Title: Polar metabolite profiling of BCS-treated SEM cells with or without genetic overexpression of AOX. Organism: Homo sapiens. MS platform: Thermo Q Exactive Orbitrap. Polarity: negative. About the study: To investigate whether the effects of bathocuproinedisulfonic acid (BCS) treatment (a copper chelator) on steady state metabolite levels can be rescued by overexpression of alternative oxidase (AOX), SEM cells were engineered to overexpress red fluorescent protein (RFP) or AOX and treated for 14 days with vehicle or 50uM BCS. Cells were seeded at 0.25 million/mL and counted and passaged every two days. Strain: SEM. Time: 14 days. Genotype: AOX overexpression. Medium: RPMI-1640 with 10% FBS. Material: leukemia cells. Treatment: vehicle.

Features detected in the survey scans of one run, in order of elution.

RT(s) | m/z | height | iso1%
614 | 141.092 | 1.0e5 | -
614 | 313.004 | 8.2e4 | -
614 | 213.002 | 7.8e4 | -
614 | 253.050 | 7.7e4 | -
616 | 245.971 | 1.1e6 | 7
616 | 307.212 | 7.1e4 | -
616 | 390.982 | 6.9e4 | -
616 | 197.913 | 5.8e4 | -
616 | 227.961 | 5.2e4 | -
616 | 200.974 | 4.9e4 | -
617 | 424.042 | 3.1e5 | -
617 | 406.031 | 2.6e5 | -
617 | 417.052 | 7.0e4 | -
617 | 95.980 | 2.1e5 | -
617 | 154.981 | 7.5e4 | -
617 | 225.150 | 6.2e4 | -
617 | 372.971 | 6.2e4 | -
617 | 208.986 | 6.1e4 | -
617 | 167.038 | 5.5e4 | -
618 | 425.038 | 1.1e6 | 10
619 | 407.028 | 9.9e5 | 12
619 | 399.042 | 8.7e4 | -
619 | 342.076 | 6.0e4 | -
619 | 135.971 | 5.6e4 | -
619 | 125.097 | 5.3e4 | -
619 | 100.040 | 5.1e4 | -
620 | 755.080 | 2.3e5 | 33
620 | 422.026 | 1.2e5 | -
620 | 377.034 | 8.1e4 | -
620 | 365.009 | 7.0e4 | 14
620 | 118.998 | 5.9e4 | -
620 | 114.056 | 5.2e4 | -
621 | 423.022 | 3.6e5 | 13
621 | 415.036 | 9.6e4 | -
622 | 105.019 | 9.7e5 | -
622 | 121.029 | 9.3e5 | -
622 | 228.996 | 3.3e5 | -
622 | 247.031 | 8.6e4 | -
622 | 175.018 | 7.3e4 | -
622 | 381.006 | 6.4e4 | -
622 | 102.020 | 6.1e4 | -
622 | 185.987 | 5.0e4 | -
623 | 421.024 | 1.6e5 | -
623 | 437.019 | 1.3e5 | -
623 | 459.001 | 9.8e4 | -
623 | 86.025 | 7.3e4 | -
623 | 159.103 | 7.2e4 | -
623 | 310.988 | 6.0e4 | -
623 | 166.996 | 5.0e4 | -
623 | 213.077 | 5.0e4 | -
625 | 443.006 | 5.1e4 | -
626 | 396.960 | 2.2e5 | 11
626 | 257.981 | 2.0e5 | -
626 | 185.118 | 1.4e5 | -
626 | 503.054 | 1.4e5 | 23
626 | 347.041 | 8.9e4 | -
626 | 321.046 | 7.6e4 | -
626 | 197.911 | 7.5e4 | -
626 | 278.998 | 6.5e4 | -
626 | 304.061 | 5.5e4 | -
626 | 92.025 | 5.2e4 | -
626 | 145.123 | 5.1e4 | -
628 | 166.054 | 1.8e5 | -
628 | 578.960 | 6.5e4 | -
628 | 153.990 | 5.3e4 | -
628 | 231.027 | 5.1e4 | -
629 | 123.999 | 6.2e5 | -
629 | 197.977 | 1.8e5 | -
629 | 152.035 | 9.6e4 | -
629 | 197.974 | 7.1e4 | -
629 | 74.025 | 5.0e4 | -
631 | 197.994 | 1.5e5 | -
631 | 172.958 | 1.3e5 | -
631 | 219.968 | 9.8e4 | -
631 | 198.060 | 8.4e4 | -
631 | 175.014 | 6.7e4 | -
631 | 258.921 | 4.9e4 | -
632 | 103.004 | 2.2e5 | -
632 | 175.033 | 1.5e5 | -
632 | 359.043 | 1.5e5 | -
632 | 351.057 | 1.4e5 | -
632 | 175.017 | 1.4e5 | -
632 | 175.031 | 1.3e5 | -
632 | 175.086 | 6.4e4 | -
632 | 197.007 | 5.6e4 | -
632 | 149.024 | 4.9e4 | -
634 | 381.981 | 1.1e5 | -
634 | 365.036 | 8.9e5 | -
634 | 201.004 | 2.9e5 | -
634 | 71.014 | 2.4e5 | -
635 | 229.012 | 5.0e4 | -
635 | 121.029 | 8.2e5 | -
635 | 323.062 | 1.2e5 | -
635 | 261.109 | 9.8e4 | 7
635 | 263.039 | 5.8e4 | -
635 | 201.077 | 5.6e4 | -
635 | 294.083 | 5.5e4 | -
635 | 463.072 | 5.1e4 | -
637 | 134.018 | 1.1e6 | -
637 | 123.999 | 7.0e5 | -
637 | 127.004 | 4.8e5 | -
637 | 112.988 | 4.8e5 | -
637 | 248.973 | 3.3e5 | -
637 | 197.977 | 1.7e5 | -
637 | 379.069 | 1.6e5 | -
637 | 363.074 | 1.4e5 | -
637 | 78.959 | 1.0e5 | -
637 | 361.022 | 9.0e4 | -
637 | 200.174 | 9.0e4 | -
637 | 197.913 | 8.2e4 | -
637 | 347.025 | 8.1e4 | -
637 | 159.030 | 7.6e4 | -
637 | 174.017 | 6.8e4 | -
637 | 189.004 | 6.1e4 | -
637 | 337.041 | 6.0e4 | -
637 | 135.986 | 5.3e4 | -
637 | 169.098 | 5.1e4 | -
637 | 174.963 | 5.1e4 | -
637 | 866.129 | 5.0e4 | -
638 | 333.059 | 5.9e5 | 11
638 | 359.120 | 3.3e5 | -
638 | 349.041 | 1.7e5 | -
638 | 397.080 | 1.1e5 | 10
638 | 395.064 | 2.3e5 | -
638 | 283.030 | 2.2e5 | -
638 | 259.022 | 2.0e5 | -
638 | 367.105 | 1.8e5 | 25
638 | 215.033 | 1.5e5 | -
638 | 365.053 | 1.4e5 | -
638 | 366.040 | 1.4e5 | -
638 | 199.098 | 1.1e5 | -
638 | 361.007 | 8.0e4 | -
638 | 177.004 | 7.8e4 | -
638 | 366.109 | 6.7e4 | -
638 | 229.035 | 6.3e4 | -
638 | 282.033 | 5.6e4 | -
638 | 217.030 | 5.5e4 | -
638 | 350.054 | 5.0e4 | -
640 | 235.992 | 7.4e4 | -
640 | 225.062 | 6.4e4 | -
640 | 317.032 | 8.4e5 | 13
640 | 320.067 | 4.3e5 | -
640 | 307.031 | 3.9e5 | 13
640 | 236.988 | 2.8e5 | 3
640 | 277.033 | 1.7e5 | -
640 | 314.965 | 1.4e5 | -
640 | 132.974 | 1.3e5 | -
640 | 141.019 | 1.0e5 | -
640 | 170.993 | 8.3e4 | -
640 | 319.012 | 7.8e4 | -
640 | 241.030 | 7.2e4 | -
640 | 360.123 | 6.2e4 | -
640 | 399.041 | 5.9e4 | -
640 | 235.014 | 5.7e4 | -
640 | 294.983 | 5.7e4 | -
640 | 221.012 | 5.5e4 | -
641 | 275.021 | 6.1e5 | 10
641 | 333.027 | 4.4e5 | 9
641 | 309.046 | 3.4e5 | -
641 | 349.022 | 2.3e5 | -
641 | 351.038 | 2.3e5 | 12
641 | 315.016 | 2.1e5 | -
641 | 316.036 | 1.8e5 | -
641 | 332.031 | 9.4e4 | -
641 | 308.992 | 7.7e4 | -
641 | 348.026 | 5.8e4 | -
642 | 161.046 | 9.5e5 | 7
642 | 201.038 | 4.0e5 | -
642 | 135.018 | 3.1e5 | -
642 | 239.077 | 2.0e5 | -
642 | 125.024 | 1.4e5 | -
642 | 274.025 | 1.3e5 | -
642 | 219.036 | 1.0e5 | -
642 | 382.550 | 8.8e4 | -
642 | 155.071 | 8.4e4 | -
642 | 350.042 | 8.1e4 | -
642 | 198.059 | 7.6e4 | -
642 | 205.052 | 6.7e4 | -
642 | 357.027 | 5.6e4 | -
642 | 394.068 | 5.2e4 | -
642 | 179.120 | 5.0e4 | -
642 | 127.999 | 5.0e4 | -
643 | 96.970 | 1.1e6 | -
643 | 299.015 | 2.1e5 | 4
643 | 221.060 | 1.5e5 | -
643 | 72.993 | 1.1e5 | -
643 | 174.947 | 1.0e5 | -
643 | 285.019 | 7.7e4 | -
643 | 154.996 | 6.3e4 | -
643 | 197.999 | 5.9e4 | -
643 | 362.995 | 5.0e4 | -
645 | 112.988 | 3.7e5 | -
645 | 303.035 | 9.3e4 | -
645 | 216.928 | 9.3e4 | -
645 | 175.017 | 9.3e4 | -
645 | 116.983 | 8.6e4 | -
645 | 228.205 | 6.1e4 | -
645 | 164.035 | 5.4e4 | -
645 | 97.029 | 5.0e4 | -
646 | 175.033 | 8.7e4 | -
